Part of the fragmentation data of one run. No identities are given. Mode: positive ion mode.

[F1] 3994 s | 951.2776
298.7221:4 306.1146:4 492.5358:3 546.7179:4 548.5329:9 625.5967:4 645.7258:5 729.8896:5 730.9286:3 807.6581:4 811.9348:4 824.1270:3 828.6339:5 863.6638:4 865.7944:100 866.7638:58 869.6094:4 889.0063:3 890.9167:9 891.7305:21 892.8613:12 893.6766:9 907.8768:5 915.6548:4 932.9205:21 933.9521:33 942.0967:5 943.0948:4

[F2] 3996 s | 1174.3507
161.1209:6 207.0329:7 223.0639:7 237.0788:99 238.0783:23 339.1031:5 356.8526:6 361.3015:6 442.1624:5 442.2675:5 457.9951:5 524.5745:100 552.5581:5 581.3207:4 619.6468:7 621.6620:35 651.6740:61 713.3948:5 715.8018:7 763.9225:6 975.6257:5 1112.8298:5

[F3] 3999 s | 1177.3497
146.8517:2 163.0602:6 168.0711:2 169.2209:3 207.0318:3 207.0682:6 223.0628:10 224.0605:3 225.0424:3 237.0787:100 238.0790:35 239.0748:20 281.9521:2 310.7153:2 311.0960:4 321.7047:2 357.2385:2 429.8113:3 524.5784:4 525.5721:5 545.6923:3 576.9561:3 591.5581:2 675.2056:3 717.9718:3 797.9345:2 815.1631:3 831.5571:3

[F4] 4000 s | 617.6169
211.1615:6 225.1171:6 239.2286:8 253.2115:7 266.2668:37 267.2478:18 281.2623:9 295.2867:9 309.3411:9 323.3603:8 337.3711:9 351.3502:12 365.3581:9 379.4449:8 393.4004:12 407.4781:10 421.4743:9 435.5080:6 449.5224:8 491.5865:7 547.6071:7 557.6069:9 561.6966:7 581.6512:10 585.7086:11 598.7330:7 599.6954:100 600.6884:10

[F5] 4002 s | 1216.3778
491.5905:24 581.4149:34 599.5071:27 607.6208:82 634.5432:31 636.5654:51 693.8054:51 852.8055:21 859.4300:21 878.9151:24 885.7303:31 1040.1290:24 1079.7269:25 1085.9020:28 1090.2112:27 1115.6458:24 1129.2510:41 1131.1829:30 1141.6045:30 1155.1917:21 1159.6910:33 1165.6736:31 1173.3126:22 1181.6943:50 1193.6472:22 1199.1182:100 1200.3671:28 1201.9340:46

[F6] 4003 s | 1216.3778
491.6725:16 564.1510:18 568.6629:15 571.3500:14 787.9238:17 799.0095:18 844.6535:14 874.7005:11 902.8229:13 905.7983:15 928.8002:16 930.8804:18 954.1116:15 996.3077:11 1050.8058:11 1061.3254:28 1071.2874:11 1126.0920:14 1156.1545:15 1157.2950:47 1159.3474:32 1171.2209:32 1173.1180:15 1180.8673:21 1186.1112:21 1198.3551:100 1199.1266:67 1207.6700:17

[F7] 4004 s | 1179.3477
684.3030:1 906.3744:2 907.3221:2 908.3618:3 1128.6919:4 1130.2238:100

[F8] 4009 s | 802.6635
184.0240:100 184.7840:2 538.5873:1 603.6782:4 661.7081:23 742.6832:2 743.7434:1 744.7480:1 759.7339:2 766.8381:1 770.7582:2 783.8943:5 784.8634:8 785.9266:1

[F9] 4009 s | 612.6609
109.1005:14 119.8642:11 149.0437:20 201.1260:21 211.8925:12 215.1416:15 221.0840:41 222.0826:14 223.0801:23 227.8696:11 255.2323:14 267.0004:19 268.9943:15 281.0508:25 283.0481:34 283.2617:26 285.0112:19 287.0052:18 299.0595:12 355.0695:64 356.0688:51 357.0670:100 358.0646:16 402.9818:16 490.7922:12 498.2307:12 520.6545:11 574.8778:11

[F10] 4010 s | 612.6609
223.1840:3 283.1835:6 313.3804:5 339.3526:3 353.3531:3 355.1359:18 356.1375:16 357.0842:33 358.1243:7 373.2557:3 549.7532:3 552.7391:4 553.4540:4 554.5800:7 556.6306:3 561.9263:2 563.0625:12 563.7592:48 567.6512:3 577.6863:20 579.2867:3 580.7168:10 582.5002:3 585.6944:5 594.6038:53 595.5495:33 596.4291:4 612.6682:100

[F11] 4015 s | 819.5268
183.9707:22 185.0531:4 291.2740:2 321.9960:15 333.4138:2 361.4280:1 371.0831:2 389.4568:2 445.5127:57 462.1854:3 463.4945:100 480.6621:2 634.6484:13 672.7762:3 673.7181:66 678.7905:5 694.7372:3 695.7189:82 721.7637:5 759.0973:2 759.7538:5 760.6403:4 761.8063:2 786.9003:1 787.9063:2 800.8826:6 801.8204:16 802.5607:10

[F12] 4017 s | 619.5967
135.0302:5 137.0051:5 149.0235:6 151.0262:5 163.0671:4 165.1438:5 177.1540:4 179.0768:5 191.1097:5 205.1180:5 219.2532:5 233.1868:6 247.1462:6 261.2102:5 268.3117:5 275.2180:5 281.3087:5 289.2218:5 297.2265:8 345.3457:53 363.3570:100 368.3696:10 369.3297:5 373.3368:9 391.3781:19 587.7037:5 600.6399:8 601.6094:23

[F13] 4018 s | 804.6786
183.9643:100 184.9237:4 420.3187:1 566.4954:1 605.5820:21 619.6313:2 663.6777:5 745.6580:2 761.6141:1 785.8291:2 786.8228:4

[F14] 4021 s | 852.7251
95.0850:2 97.1007:5 101.0591:1 109.1006:2 111.0438:1 111.1164:3 120.9658:5 125.0001:2 125.1322:2 146.9815:53 164.0079:7 184.0728:65 265.2503:2 323.2915:1 553.4451:1 577.5178:9 579.4611:2 647.6315:46 669.6143:25 689.6427:7 711.6238:10 793.6055:100 794.6133:1 809.6108:1

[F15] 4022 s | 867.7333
97.1006:1 120.9660:4 124.9997:1 146.9814:38 164.0076:5 184.0728:59 185.0766:6 207.9972:6 393.3388:2 394.3330:1 577.5120:2 599.5013:6 662.6824:7 682.6481:2 683.6500:6 684.6605:100 704.6616:5 723.5027:3 726.6415:4 743.6351:2 780.7550:1 782.5709:2 807.6512:3 808.6522:51 864.7635:1

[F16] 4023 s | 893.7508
93.0715:3 109.1010:2 124.9995:8 139.1322:2 146.9818:15 163.1677:2 184.0729:100 185.0758:6 256.0775:2 455.8896:2 497.3051:5 524.5758:11 637.4587:3 718.4114:2 826.0205:2 861.4819:2

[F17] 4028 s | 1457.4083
341.0064:8 355.1383:29 356.1890:10 429.1474:18 431.1901:14 503.1825:13 544.4666:7 857.5154:8 867.5446:8 871.3933:12 879.6915:14 1247.1583:23 1261.1522:10 1321.0405:21 1334.4717:11 1335.1459:100 1351.0891:45 1373.4047:9 1392.3385:8 1398.0822:12 1407.6614:7 1408.4641:27 1409.2573:100 1423.0815:50 1424.9392:17 1439.5444:9 1440.4452:14 1441.1392:16

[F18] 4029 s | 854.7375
183.9963:27 468.4797:1 504.4591:1 552.5631:2 553.5272:9 554.5980:22 555.5339:23 577.6251:23 578.6161:70 579.5889:100 580.5164:30 581.5181:34 655.5903:2 671.7043:1 707.6460:1 713.7783:4 725.7180:1 769.6843:1 793.7230:3 794.6973:35 795.6790:57 796.7264:2 810.7188:1 811.6778:2 836.1342:5 837.4865:33

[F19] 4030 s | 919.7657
95.0848:5 103.0523:2 104.1073:3 121.1015:3 123.1167:3 125.0001:3 138.1259:3 146.9814:28 163.8618:3 166.1577:4 180.1748:4 184.0728:100 185.0764:6 233.9403:2 281.9919:2 340.0033:21 490.5500:2 537.2628:3 550.5898:13 595.0416:3 639.1389:6 654.5989:3 715.6559:9 736.6575:4 737.6436:23 832.5840:13 860.6203:3 861.6293:7

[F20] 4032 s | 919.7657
340.0181:11 390.4217:3 549.5908:3 550.7280:9 615.5241:3 636.8016:3 637.5554:3 639.2335:7 648.7863:3 663.0333:4 663.6639:3 674.8846:3 735.6605:3 736.7575:7 737.6497:4 831.7767:7 832.7394:8 834.7244:6 837.8026:9 856.6830:5 859.6088:25 860.7643:23 861.6962:12 883.8662:4 887.5517:100 901.0157:12 901.8472:30 902.7668:5

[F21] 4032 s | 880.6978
184.0025:46 468.3856:1 579.5894:12 580.5948:35 581.5804:41 594.6481:1 603.6449:15 604.6449:52 605.6398:69 674.7442:2 675.8588:1 696.8033:2 697.8066:3 733.7794:2 739.7631:4 793.5728:1 819.8402:8 820.7637:100 821.7444:70 822.4482:3 837.8226:2 861.8033:2 862.8290:6 863.7548:13

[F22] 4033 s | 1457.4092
341.1344:35 355.1069:75 429.0884:38 503.1887:31 604.6820:36 606.6847:39 837.2029:31 851.5779:62 852.5565:45 853.5878:44 854.6884:42 857.0432:24 878.5275:73 879.6567:54 880.7125:48 881.6437:26 882.6179:32 1200.2169:24 1369.1523:34 1372.6351:25 1396.8743:49 1398.0917:29 1407.5197:82 1408.4998:100 1415.8069:28 1422.5331:24 1439.5029:66 1440.1348:32

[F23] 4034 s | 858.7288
183.9655:100 184.9767:21 185.9533:9 281.1345:18 282.1091:4 573.5479:4 574.5209:3 575.4674:18 576.4757:12 594.5826:2 599.5266:14 600.5624:7 601.5112:26 602.5018:20 603.4804:3 673.5729:2 717.7406:12 771.5656:3 798.8143:3 799.6837:3 815.6704:3 839.8718:3 840.8224:9 841.6721:2

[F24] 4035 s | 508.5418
126.0548:89 450.0131:27 451.0494:68 462.5435:58 476.5771:100 490.6512:66 491.3123:73

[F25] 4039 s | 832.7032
183.9928:100 184.9672:25 185.9716:7 281.0773:1 355.1064:3 575.5291:1 633.6351:2 647.7128:2 649.6792:2 689.7723:1 690.7168:4 691.7322:32 708.7679:1 745.7336:2 758.9066:1 772.9424:3 773.6700:7 789.6973:2 800.9189:1 813.9968:1 814.8897:9 815.7327:1

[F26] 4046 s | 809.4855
291.2734:1 305.3779:1 319.3628:2 321.3939:1 333.4026:1 340.0095:17 417.4808:51 433.8149:1 435.4815:100 684.9108:1 749.5917:5 750.6825:3 790.6225:2 791.8743:6 792.5333:11

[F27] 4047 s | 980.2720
147.0652:37 149.0444:64 167.0548:5 207.0317:30 209.0108:5 221.0838:79 225.0422:45 239.0942:18 265.0189:4 266.9981:29 268.9770:2 281.0501:100 283.0294:4 285.0087:30 299.0605:46 324.9855:11 326.9646:22 341.0167:81 342.9965:2 344.9751:17 355.0686:35 359.0275:36 400.9829:20 415.0356:17 418.9953:5 429.0898:3 460.9489:4 475.0028:4

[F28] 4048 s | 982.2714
147.0652:40 149.0444:66 207.0317:26 221.0838:97 222.0843:21 223.0802:15 225.0422:42 239.0945:22 266.9981:19 281.0502:100 282.0511:32 283.0474:30 285.0083:18 299.0606:48 300.0607:15 301.0582:15 341.0168:79 342.0171:34 343.0145:36 355.0687:70 356.0694:29 357.0663:29 359.0273:37 360.0270:15 361.0247:15 415.0355:30 416.0356:19 417.0334:17

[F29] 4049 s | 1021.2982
437.4166:20 498.9767:14 575.4502:14 584.5485:13 690.5959:22 740.6534:23 782.6700:26 806.9758:13 852.7363:25 881.8105:13 892.7063:16 920.2635:18 922.0420:24 935.1019:14 936.7198:16 937.7214:26 946.3738:16 950.2369:12 962.0307:21 963.1178:22 963.9509:25 965.0514:29 978.0344:24 978.8453:13 986.9255:13 1004.1567:100 1005.0942:52 1013.2256:24

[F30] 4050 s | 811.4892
184.0043:7 195.1452:3 340.0384:19 341.0533:13 342.0899:12 417.5114:46 419.4869:39 435.5154:100 436.5309:84 437.5372:82 627.7366:6 628.7006:4 630.8251:7 631.8044:3 648.7521:6 649.7067:2 686.8043:3 713.7764:2 723.8641:2 751.6129:66 752.6358:33 753.6816:4 767.7533:9 768.7938:5 781.7077:3 792.7715:13 793.6980:22 794.5557:27

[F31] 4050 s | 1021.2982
389.0728:19 437.4903:23 496.7646:22 498.1093:35 525.6488:16 617.5050:17 651.8539:39 658.7480:29 659.7766:34 693.6041:18 732.4019:21 765.4861:22 809.8533:20 878.7542:43 890.7654:16 907.2145:19 920.7582:20 921.9990:24 937.9121:19 939.8620:16 960.2296:15 961.7551:40 962.6999:71 976.9540:19 978.1335:16 989.8337:30 1002.9512:50 1004.0889:100

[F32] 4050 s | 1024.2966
281.8738:27 437.3448:27 443.4132:16 531.6677:13 563.5934:24 579.6711:17 587.6988:38 703.6938:13 769.2156:27 794.5691:14 819.9266:23 856.0158:14 897.3209:18 903.0554:19 935.9655:14 963.8124:48 964.7780:61 966.1260:18 968.3781:14 977.9464:31 980.5518:19 982.0247:13 983.2574:14 988.9542:19 1006.1050:82 1007.0146:100 1008.0199:50 1015.8516:21

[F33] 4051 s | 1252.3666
114.1059:5 179.0630:4 223.0644:10 226.8123:4 237.0785:100 238.0792:35 239.0758:25 370.8517:5 379.4610:5 517.7535:4 671.9830:5 729.5300:4 862.4145:5 1075.4939:5 1098.1735:4 1172.5946:5 1226.5289:6

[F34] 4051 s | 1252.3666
905.4784:1 907.1772:2 979.1782:2 980.2964:3 981.3563:5 1189.3901:2 1201.5162:3 1202.6980:36 1203.3573:100 1204.1838:1 1219.3344:1 1234.1351:1

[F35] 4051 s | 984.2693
147.0652:43 149.0443:96 151.0411:22 207.0314:25 221.0836:100 222.0830:39 223.0798:49 225.0420:38 227.0388:19 239.0936:22 281.0500:94 282.0512:51 283.0475:68 299.0598:49 301.0576:30 341.0168:69 342.0162:42 343.0143:79 344.0150:19 355.0677:47 356.0685:41 357.0664:63 358.0669:24 359.0289:33 360.0290:25 361.0256:35 417.0313:28 431.0839:23

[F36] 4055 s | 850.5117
93.0688:2 95.0851:3 97.1003:2 98.9837:1 109.1011:1 111.1162:4 120.9655:2 124.9995:7 135.1168:2 146.9813:26 184.0727:100 185.0761:2 274.9678:2 307.2976:1 315.9013:2 316.9005:4 363.3616:2 393.9707:1 398.9927:4 399.9958:6 400.9961:14 520.5077:1 645.6165:1 667.6055:2 674.9486:1 791.5935:2

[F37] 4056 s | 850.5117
184.0009:5 520.6039:1 549.5974:1 551.6639:1 576.6620:4 577.6146:3 651.6713:6 667.6848:4 709.8088:5 749.6586:3 752.7635:2 768.7222:2 790.8519:3 791.7014:100 792.8381:1 807.7013:7 814.7993:1 832.1086:2 832.9620:6 833.8392:1

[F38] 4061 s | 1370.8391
337.2829:12 338.1302:12 523.3281:13 610.2850:15 665.4003:12 699.8101:13 742.3703:19 751.6451:16 769.9858:13 820.7324:29 846.6451:14 852.6708:12 878.7990:16 932.0649:14 1054.0212:13 1091.9568:13 1166.9186:23 1198.8116:15 1242.9360:16 1279.7338:14 1286.8947:34 1298.1971:38 1311.2393:45 1312.2440:41 1313.7880:25 1336.3571:12 1353.3164:35 1354.1740:100

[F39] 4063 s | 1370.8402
533.2247:19 577.9298:14 594.4257:16 654.5905:13 767.6367:30 816.7156:14 818.8625:42 881.1862:18 963.2419:12 1047.1987:17 1080.7924:27 1091.1200:12 1097.2175:14 1100.9967:12 1170.0612:22 1177.2758:16 1194.1453:23 1200.7178:21 1225.3450:14 1283.3837:25 1293.4260:17 1310.0138:60 1311.2019:28 1312.7816:12 1327.3446:12 1352.3168:42 1353.1931:100 1368.0601:19

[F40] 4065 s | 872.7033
183.9401:100 281.1284:3 504.4631:1 575.4438:2 587.5853:2 588.5449:2 589.6442:2 590.6644:2 601.4723:4 602.5440:2 608.5087:2 613.6421:3 615.5764:1 616.5219:2 617.5201:1 687.6802:12 731.8082:1 771.4969:2 809.9601:1 812.6639:5 813.6140:10 814.6390:4 836.8259:2 837.8936:1 840.7458:3 853.8741:4 854.8474:13 855.6125:4

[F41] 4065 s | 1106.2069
296.3308:5 297.3339:4 534.5966:1 535.6000:2 536.6027:1 552.6074:51 553.6102:100 554.6128:55 555.6150:6

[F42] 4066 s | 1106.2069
535.8361:1 552.9533:87 553.6624:100 554.4806:39 555.5710:1

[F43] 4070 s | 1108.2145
296.3304:3 297.3336:5 298.3372:3 535.5987:1 536.6024:2 537.6058:1 552.6070:15 553.6100:64 554.6124:100 555.6151:70 556.6187:20 557.6240:1

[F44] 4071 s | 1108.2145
552.8378:22 553.7966:76 554.7307:100 555.6835:55 556.6816:12

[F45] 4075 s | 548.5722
123.0586:1 125.0719:2 151.0277:2 156.1080:3 282.3047:3 298.2966:5 305.1590:2 306.2197:3 310.2740:14 338.2638:2 352.4044:1 366.4300:1 394.4854:2 408.4623:3 422.5192:5 436.4447:7 450.4966:10 464.4792:11 488.4172:2 489.3315:2 490.2252:1 491.0122:2 492.5363:9 506.5756:4 516.5809:100 517.6186:3 530.4362:15 531.4218:9

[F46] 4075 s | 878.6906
97.1007:2 111.1164:1 146.9815:17 184.0729:50 391.3932:1 673.6468:27 695.6287:20 819.6215:100 878.6952:33

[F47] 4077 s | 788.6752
124.9995:6 184.0728:100 185.0764:2 296.3303:12 300.3256:1 534.5955:4 552.6061:42

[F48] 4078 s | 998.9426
97.9546:7 146.9822:10 184.0727:100 226.8338:9 279.2671:13 291.1898:11 316.8662:10 383.1299:9 481.1467:9 504.3380:13 681.4724:9 749.5059:12 785.6170:8 793.6034:14 953.5177:9 966.2413:8 981.9579:8 998.9495:74

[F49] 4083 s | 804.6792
184.0129:100 184.9725:3 420.3961:1 522.6527:3 547.6287:1 566.6595:1 605.6406:32 619.7260:2 621.6522:2 663.7599:6 680.7315:1 730.8963:1 743.9011:1 744.8176:1 745.6368:6 746.6998:2 761.7943:1 768.9184:1 771.8230:2 772.7761:2 785.8958:4 786.8472:8 787.7537:3

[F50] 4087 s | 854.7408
101.0592:2 111.0435:3 124.9994:2 129.0543:3 146.9813:2 184.0727:100 185.0806:2 441.3181:3 469.3506:2 553.4440:9 579.5325:30 581.4758:5 649.6393:3 671.6184:1 794.6092:3 795.6126:12

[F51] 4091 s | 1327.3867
774.8306:2 981.5001:1 1054.4475:2 1055.4750:3 1056.4210:3 1263.6904:1 1276.8065:4 1278.2476:100 1278.9762:2

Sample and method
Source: Homo sapiens
Acquired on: LTQ Orbitrap Velos
Sample: material: Calu-3 2B4 cells; treatment: MERS-CoV delta35 mutant infection; method: lipidomics, positive mode; time: 0 hours
Data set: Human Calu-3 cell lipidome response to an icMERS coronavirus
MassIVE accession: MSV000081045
